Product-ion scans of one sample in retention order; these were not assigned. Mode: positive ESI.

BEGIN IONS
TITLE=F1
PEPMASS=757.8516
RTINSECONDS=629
359.2437 48
389.2490 43
438.2867 40
489.3175 50
547.3570 54
553.3669 54
554.3733 57
603.4104 40
714.8125 42
737.4989 43
741.4243 37
748.7878 40
754.0260 48
754.5368 92
754.8410 50
755.1887 100
755.5432 60
757.8581 73
END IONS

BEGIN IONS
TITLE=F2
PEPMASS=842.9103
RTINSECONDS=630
511.3362 48
745.1655 34
789.2089 42
794.2079 40
808.5328 34
823.2377 51
823.5519 55
838.5605 48
838.6011 34
838.9113 81
839.2550 45
840.2422 29
840.3315 66
840.5834 39
841.1021 40
841.2294 33
841.3337 51
842.9144 100
END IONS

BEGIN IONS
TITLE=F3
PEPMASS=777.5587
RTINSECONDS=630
325.2154 3
326.8680 3
359.2006 3
725.8329 4
737.8486 3
759.5166 11
759.8554 7
760.1782 3
774.1975 82
774.3320 4
774.5268 100
774.8610 77
775.1960 37
775.5275 15
775.6215 5
775.8594 8
776.0361 8
777.5473 4
END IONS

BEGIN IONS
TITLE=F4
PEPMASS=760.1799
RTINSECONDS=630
313.1999 3
397.9330 3
409.2733 4
433.2737 3
488.3188 3
489.2946 3
505.3304 3
548.3453 3
724.4752 3
728.5031 3
737.5123 3
745.1748 3
757.8671 8
758.0212 3
758.1931 3
758.4929 4
758.5329 6
760.1874 100
END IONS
